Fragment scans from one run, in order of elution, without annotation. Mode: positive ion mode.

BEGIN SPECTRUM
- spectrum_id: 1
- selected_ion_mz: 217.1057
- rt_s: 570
80.9464|19%
90.9762|17%
110.0736|27%
120.9886|10%
136.0497|15%
148.9407|17%
157.0903|7%
172.0975|19%
172.1183|22%
173.0979|18%
202.0994|10%
217.1056|100%
END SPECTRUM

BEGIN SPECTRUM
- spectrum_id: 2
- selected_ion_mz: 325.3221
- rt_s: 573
87.0414|31%
90.9801|50%
97.1011|33%
101.0770|28%
158.9676|27%
190.9218|34%
212.0901|24%
252.9638|26%
263.0421|22%
264.1201|22%
265.1357|32%
269.2664|28%
282.2071|26%
283.0895|35%
302.8170|23%
305.1255|18%
305.2610|16%
306.1544|20%
308.1928|19%
323.1624|28%
323.3125|16%
325.3229|100%
END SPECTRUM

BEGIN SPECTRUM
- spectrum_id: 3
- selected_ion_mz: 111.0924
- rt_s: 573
110.0717|64%
111.0651|22%
111.0692|22%
111.0911|100%
END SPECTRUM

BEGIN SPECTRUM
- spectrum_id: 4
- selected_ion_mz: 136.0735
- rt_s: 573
118.0674|27%
136.0740|100%
END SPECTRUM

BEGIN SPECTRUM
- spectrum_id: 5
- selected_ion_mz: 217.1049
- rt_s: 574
80.9472|12%
83.8874|5%
90.9726|8%
91.0163|3%
134.0695|11%
135.0543|5%
145.0646|5%
148.9795|15%
158.0887|10%
160.0999|11%
164.1146|10%
172.1183|6%
173.1083|9%
174.1081|8%
175.0968|4%
183.1052|10%
199.0976|14%
199.1229|11%
217.1055|100%
END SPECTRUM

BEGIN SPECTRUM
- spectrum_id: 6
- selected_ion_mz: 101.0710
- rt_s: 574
99.7917|18%
101.0713|100%
101.0880|23%
101.1148|13%
END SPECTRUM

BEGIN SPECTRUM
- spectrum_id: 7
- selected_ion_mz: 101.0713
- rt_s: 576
98.0122|29%
101.0723|100%
END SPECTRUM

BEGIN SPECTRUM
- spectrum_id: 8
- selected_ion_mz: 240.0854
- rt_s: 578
85.1030|25%
158.0823|24%
163.1207|19%
172.0958|100%
195.1456|19%
198.2181|21%
207.2654|5%
210.1290|24%
211.1100|25%
217.0032|9%
221.1347|20%
222.1233|26%
240.0827|59%
END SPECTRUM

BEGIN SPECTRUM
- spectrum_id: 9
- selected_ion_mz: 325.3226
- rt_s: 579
115.0838|43%
121.0808|37%
126.0823|62%
139.1097|49%
156.1180|61%
158.0466|47%
158.9671|74%
175.0868|39%
177.1210|62%
186.1177|56%
191.1227|36%
197.1282|62%
208.9116|30%
241.1401|100%
250.1389|40%
263.7136|41%
267.2706|52%
282.3177|44%
283.2204|52%
292.1702|53%
308.2911|51%
325.3248|81%
END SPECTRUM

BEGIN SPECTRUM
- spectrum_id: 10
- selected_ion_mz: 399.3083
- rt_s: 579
90.9748|22%
101.0711|12%
129.1051|19%
166.0924|15%
167.0443|16%
184.8911|11%
189.0149|11%
205.0815|12%
205.1169|15%
206.8906|14%
254.1048|15%
269.1396|12%
272.3160|12%
285.8228|17%
295.0864|12%
329.0618|10%
338.1107|11%
356.2315|12%
397.1659|13%
397.2293|12%
397.3561|11%
399.3105|100%
END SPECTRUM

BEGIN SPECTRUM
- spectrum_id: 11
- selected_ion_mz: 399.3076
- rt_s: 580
97.0638|10%
107.9646|13%
116.9896|12%
167.0748|10%
175.1443|10%
184.8987|17%
188.9068|14%
199.0669|13%
199.9571|11%
200.0780|13%
205.1522|10%
254.0984|13%
257.2187|11%
282.8184|10%
313.2005|11%
337.1199|11%
339.2552|13%
341.1914|11%
354.3232|15%
356.2119|15%
397.2942|14%
399.3092|100%
END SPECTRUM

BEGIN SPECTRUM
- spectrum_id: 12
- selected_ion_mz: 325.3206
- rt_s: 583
90.9783|79%
107.0822|24%
108.9937|22%
111.1212|28%
133.1503|15%
158.9674|23%
159.1088|32%
168.0656|19%
189.0089|23%
216.1599|20%
216.9177|10%
222.1256|13%
226.1409|5%
263.2708|19%
264.2621|38%
266.0589|17%
286.1684|21%
303.8295|21%
310.3078|23%
323.1676|20%
325.3216|100%
END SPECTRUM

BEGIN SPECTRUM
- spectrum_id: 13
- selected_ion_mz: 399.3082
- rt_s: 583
87.0469|10%
130.0598|9%
130.1052|8%
156.1424|13%
190.9051|11%
201.1283|9%
210.0938|10%
215.1060|10%
254.1096|9%
254.1317|11%
261.1042|8%
267.1529|9%
297.2892|10%
330.2594|11%
341.1913|10%
351.3354|9%
352.7978|8%
353.3619|9%
396.6658|10%
397.2819|13%
397.3416|9%
399.3062|100%
END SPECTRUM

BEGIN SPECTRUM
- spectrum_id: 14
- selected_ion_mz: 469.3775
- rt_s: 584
90.9803|19%
104.9729|22%
133.0861|21%
161.0271|20%
165.0175|15%
165.1274|15%
172.1028|17%
217.0847|17%
232.1208|23%
234.9403|15%
240.0879|15%
287.1751|64%
288.1725|24%
321.9516|22%
327.1703|19%
327.3141|20%
346.7964|16%
417.0283|16%
441.3812|16%
467.3644|33%
467.4050|19%
469.3801|100%
END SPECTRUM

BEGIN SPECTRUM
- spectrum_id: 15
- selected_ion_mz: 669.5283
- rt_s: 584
137.1047|9%
185.1259|12%
190.1094|9%
207.1304|8%
227.1976|12%
343.2253|10%
354.7087|9%
372.1693|8%
379.7365|9%
385.1994|10%
406.2422|8%
412.3601|9%
418.3936|9%
439.5078|9%
647.9031|9%
666.4415|9%
666.6069|8%
667.3914|17%
667.4968|16%
667.5430|21%
667.5828|19%
669.5275|100%
END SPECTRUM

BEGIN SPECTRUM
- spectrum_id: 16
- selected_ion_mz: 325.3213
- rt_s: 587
90.9785|22%
100.1139|24%
111.1151|18%
158.9661|36%
191.1170|22%
208.0788|15%
209.0867|19%
211.0895|20%
255.0616|21%
257.1361|22%
261.9052|15%
266.1079|19%
267.1175|23%
267.2573|27%
279.1827|21%
280.1635|16%
282.3107|25%
308.1720|20%
308.3012|20%
309.0452|21%
323.1375|18%
325.3216|100%
END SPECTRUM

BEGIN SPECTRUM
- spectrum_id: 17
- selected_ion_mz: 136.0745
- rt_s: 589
94.0650|100%
115.0601|57%
120.0502|78%
END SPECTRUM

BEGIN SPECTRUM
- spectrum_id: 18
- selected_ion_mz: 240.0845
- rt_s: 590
87.0415|27%
97.1051|25%
125.1285|17%
129.1027|12%
152.1022|18%
158.0811|24%
158.8549|5%
159.0880|24%
172.0967|100%
180.1742|12%
184.2022|14%
187.1416|19%
224.1604|11%
226.9313|19%
240.0847|70%
END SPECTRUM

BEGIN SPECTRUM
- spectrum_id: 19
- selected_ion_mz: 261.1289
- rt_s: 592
118.1539|3%
133.0748|3%
137.0932|7%
137.1351|7%
144.1062|2%
161.1080|7%
179.0922|5%
190.0849|3%
191.1472|7%
198.1817|3%
203.1270|3%
204.1030|6%
217.0966|5%
218.1555|1%
221.1137|6%
228.0978|6%
234.1276|7%
245.1670|4%
246.1517|3%
254.8934|4%
261.1288|100%
END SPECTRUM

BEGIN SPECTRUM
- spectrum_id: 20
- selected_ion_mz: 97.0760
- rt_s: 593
96.9386|19%
97.0765|100%
97.1815|14%
END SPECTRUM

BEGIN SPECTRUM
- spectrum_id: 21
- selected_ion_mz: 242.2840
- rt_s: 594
82.9432|4%
100.1217|13%
106.9464|7%
108.0844|13%
142.1568|17%
145.8295|12%
156.0828|9%
173.1005|19%
174.0120|11%
174.0933|9%
184.0750|7%
184.1991|8%
185.1069|8%
186.2172|11%
191.0397|4%
198.2206|7%
201.1396|5%
201.7858|10%
207.1446|8%
225.1374|5%
228.0915|7%
242.2844|100%
END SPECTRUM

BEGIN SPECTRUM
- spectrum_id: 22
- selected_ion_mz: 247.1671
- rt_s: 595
107.9687|17%
124.0862|100%
125.0758|13%
125.0933|15%
148.0892|13%
162.1011|12%
165.1146|13%
166.0997|12%
172.0741|12%
178.0054|9%
186.9781|5%
189.1238|11%
189.1429|7%
191.1058|11%
200.8663|12%
205.1066|12%
205.1318|22%
206.1512|12%
207.1533|11%
215.1235|9%
236.1731|4%
END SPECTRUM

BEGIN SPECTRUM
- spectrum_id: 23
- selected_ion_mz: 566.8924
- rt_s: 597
158.9632|35%
189.0666|20%
197.0582|15%
226.9520|100%
252.1267|18%
254.0991|25%
283.1766|20%
293.2515|19%
337.1054|73%
338.1151|19%
339.1164|17%
341.2617|17%
362.9293|74%
365.1116|16%
396.0331|15%
399.1054|14%
430.8649|18%
430.9205|17%
431.4222|19%
497.1442|14%
543.0273|24%
564.2225|15%
END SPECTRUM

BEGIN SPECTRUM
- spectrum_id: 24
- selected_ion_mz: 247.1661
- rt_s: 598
82.0709|22%
100.0737|26%
114.9812|26%
123.0951|22%
124.0365|27%
124.0860|100%
125.0883|21%
142.9794|23%
145.0797|29%
148.0880|30%
163.0924|29%
164.0943|25%
186.1092|26%
187.0516|22%
188.1163|24%
190.1396|25%
191.0152|29%
199.9910|21%
207.1219|26%
231.1012|26%
238.9525|37%
247.1691|25%
END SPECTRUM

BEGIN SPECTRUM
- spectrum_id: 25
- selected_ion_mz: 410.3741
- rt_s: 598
95.0858|42%
142.1272|32%
163.1432|31%
179.1426|30%
211.2049|38%
224.0769|32%
225.0481|32%
236.2037|33%
254.2968|51%
258.0485|33%
263.1419|42%
305.0108|35%
321.1353|38%
339.3578|34%
348.3147|39%
365.2899|35%
367.3746|33%
368.3705|32%
369.0271|32%
376.3229|40%
379.8723|47%
410.3711|100%
END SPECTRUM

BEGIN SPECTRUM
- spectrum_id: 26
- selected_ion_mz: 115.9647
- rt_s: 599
74.9373|17%
75.0295|13%
76.0733|6%
86.9542|1%
88.1149|4%
93.0399|12%
97.0658|15%
97.9866|10%
98.9657|11%
102.0226|7%
104.9573|7%
111.9317|3%
113.9620|14%
115.9644|100%
END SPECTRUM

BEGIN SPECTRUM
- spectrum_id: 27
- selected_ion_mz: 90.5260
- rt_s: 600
77.0387|3%
77.9998|7%
78.9473|3%
79.0177|45%
79.9770|3%
80.0170|3%
80.0296|4%
82.9957|4%
87.0036|22%
88.0230|100%
89.0008|4%
89.0256|5%
END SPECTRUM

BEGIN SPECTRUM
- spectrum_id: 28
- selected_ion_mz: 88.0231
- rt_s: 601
76.9306|26%
77.9979|22%
79.0233|24%
86.0043|100%
88.0254|26%
END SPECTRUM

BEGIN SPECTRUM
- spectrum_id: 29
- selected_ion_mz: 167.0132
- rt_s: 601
84.9304|3%
84.9594|100%
102.9716|6%
105.9635|4%
109.1224|4%
110.0104|5%
120.9864|5%
123.0553|3%
124.0883|6%
125.9867|75%
126.9715|3%
143.9699|3%
143.9972|68%
156.9807|3%
162.0073|19%
165.0098|3%
END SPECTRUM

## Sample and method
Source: Homo sapiens
Acquired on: maXis (Bruker Daltonics maXis series)
Preparation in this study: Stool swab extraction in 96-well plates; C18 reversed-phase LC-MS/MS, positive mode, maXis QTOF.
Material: human stool
Project: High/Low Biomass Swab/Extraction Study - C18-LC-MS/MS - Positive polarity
